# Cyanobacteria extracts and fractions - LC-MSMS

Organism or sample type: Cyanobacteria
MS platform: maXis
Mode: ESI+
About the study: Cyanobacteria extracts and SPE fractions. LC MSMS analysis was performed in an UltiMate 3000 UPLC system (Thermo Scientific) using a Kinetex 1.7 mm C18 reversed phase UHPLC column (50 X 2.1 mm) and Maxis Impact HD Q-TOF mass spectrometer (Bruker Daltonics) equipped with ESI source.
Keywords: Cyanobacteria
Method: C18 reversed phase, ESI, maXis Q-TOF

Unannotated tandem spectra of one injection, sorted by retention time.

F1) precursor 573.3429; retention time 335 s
89.027 1
133.060 2
165.066 1
177.092 1
247.190 1
291.221 1
315.164 1
343.144 1
529.370 1
530.283 1
570.335 3
570.431 1
570.835 3
571.342 2
571.838 1
573.342 100

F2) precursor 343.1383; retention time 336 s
72.007 4
95.053 7
100.043 14
107.055 5
135.052 3
137.058 3
139.046 3
145.073 4
150.064 4
156.114 12
166.995 3
186.988 10
187.991 3
210.077 3
243.052 12
244.061 5
341.254 20
343.139 100

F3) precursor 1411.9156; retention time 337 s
223.151 3
249.171 1
263.187 1
709.447 1
725.448 1
1407.888 1
1408.889 3
1409.901 21
1411.916 100

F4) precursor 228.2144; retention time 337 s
88.040 6
102.060 14
116.078 6
140.154 4
193.979 5
228.215 100

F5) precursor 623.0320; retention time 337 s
269.922 4
289.929 4
331.943 8
351.950 6
393.963 19
395.959 4
413.971 11
415.967 11
455.982 14
457.980 5
475.991 20
477.986 34
540.004 82
541.004 8
558.015 27
623.033 100

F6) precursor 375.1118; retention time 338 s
100.044 9
108.048 4
137.055 6
150.063 4
150.101 5
154.005 4
155.012 6
156.114 10
179.106 4
186.989 32
187.995 9
210.073 17
243.056 30
244.061 7
283.250 38
284.254 9
311.164 14
375.112 100

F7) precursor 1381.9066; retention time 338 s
183.116 1
223.151 2
249.170 1
263.186 1
405.290 1
695.439 1
709.447 1
1155.714 1
1377.866 1
1378.873 1
1379.888 3
1381.906 100

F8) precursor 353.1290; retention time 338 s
72.008 20
100.044 100
156.114 62

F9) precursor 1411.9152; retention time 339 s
223.151 5
263.184 2
1407.898 3
1408.888 4
1409.902 56
1411.912 100

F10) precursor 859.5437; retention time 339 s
96.996 3
101.028 4
123.051 2
129.027 1
155.083 2
157.025 2
161.058 2
163.088 1
183.116 4
185.022 3
191.122 1
223.151 5
249.169 4
375.114 3
459.323 1
504.246 4
506.244 1
859.545 100

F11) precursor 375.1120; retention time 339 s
100.044 13
108.048 6
123.037 5
137.054 6
150.101 5
154.004 5
155.013 6
156.114 10
179.106 5
186.989 34
187.994 6
210.073 19
243.056 31
244.062 4
283.249 35
284.253 10
311.165 12
375.112 100

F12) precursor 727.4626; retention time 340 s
375.112 7
376.114 1
377.107 1
727.464 100

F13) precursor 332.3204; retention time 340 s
91.021 77
92.025 5
240.252 98
241.256 16
332.321 100

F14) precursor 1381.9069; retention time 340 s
133.074 3
155.082 4
157.026 3
183.116 6
191.121 3
205.138 3
223.151 12
224.153 3
249.167 5
263.186 7
373.266 4
405.295 3
633.399 3
651.410 3
1377.873 24
1378.881 47
1379.886 46
1381.908 100

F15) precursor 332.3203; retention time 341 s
91.021 87
92.025 6
240.252 100
241.255 14
332.321 92

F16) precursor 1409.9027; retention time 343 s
97.033 1
123.052 1
125.067 1
183.117 2
205.140 1
223.150 5
224.154 1
249.171 1
263.186 3
267.217 1
709.455 2
714.943 1
715.436 1
727.465 1
1183.704 1
1406.905 2
1407.876 3
1409.900 100

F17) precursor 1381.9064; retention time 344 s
181.028 2
183.117 1
197.060 1
223.151 5
263.187 2
267.217 1
405.294 1
423.305 1
569.381 1
601.381 2
619.391 1
619.416 1
633.399 1
651.412 2
1377.875 1
1378.878 1
1379.886 5
1381.906 100

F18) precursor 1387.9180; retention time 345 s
181.028 20
183.116 15
223.152 100
224.154 14
263.186 41
267.217 24
351.280 14
373.267 17
405.292 27
569.382 13
587.395 16
601.374 24
619.417 25
633.403 21
651.413 26
1383.913 86
1384.911 68
1385.908 22

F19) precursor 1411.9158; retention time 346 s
1408.891 3
1409.902 64
1411.914 100

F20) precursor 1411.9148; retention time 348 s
223.151 3
1408.892 3
1409.902 65
1411.914 100

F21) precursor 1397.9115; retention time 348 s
155.048 2
155.083 1
223.152 2
249.169 2
263.185 2
1393.870 3
1394.883 5
1395.887 26
1397.911 100

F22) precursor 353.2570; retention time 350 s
254.269 100
255.272 23
324.315 32
353.257 49

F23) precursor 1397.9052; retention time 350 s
183.116 3
223.151 8
1393.878 9
1394.883 11
1395.889 68
1397.899 100

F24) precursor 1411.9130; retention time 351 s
223.152 5
1407.898 4
1408.889 6
1409.901 65
1411.912 100

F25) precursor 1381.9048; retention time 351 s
183.116 3
185.022 2
223.151 6
245.172 2
249.167 2
263.185 2
1377.868 2
1378.879 6
1379.890 39
1381.905 100

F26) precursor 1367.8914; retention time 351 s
133.076 2
155.083 3
183.115 4
223.151 11
224.155 2
225.168 1
249.170 2
251.113 1
263.185 5
267.221 2
289.204 2
373.272 2
423.277 2
569.388 2
1363.868 2
1364.868 5
1365.876 16
1367.890 100

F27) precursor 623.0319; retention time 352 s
289.931 4
331.942 9
351.949 6
393.963 17
395.959 4
413.970 11
415.967 9
455.984 15
457.980 6
475.990 16
477.985 32
540.004 82
541.007 10
558.016 24
619.439 61
620.443 84
621.447 26
623.033 100

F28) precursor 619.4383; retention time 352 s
269.922 1
289.932 1
331.944 3
351.950 2
393.963 5
413.970 2
415.966 4
455.983 4
457.981 1
475.989 5
477.985 10
540.005 23
541.006 2
558.015 8
619.440 100

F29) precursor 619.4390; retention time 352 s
289.929 1
290.912 1
331.943 3
333.941 1
351.952 1
353.944 1
393.963 4
395.959 1
413.970 3
415.966 3
455.982 4
457.980 1
475.989 5
477.986 8
540.004 20
541.005 2
558.016 6
619.439 100

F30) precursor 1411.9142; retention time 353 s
223.151 5
263.185 3
1407.880 3
1408.889 4
1409.900 71
1411.914 100
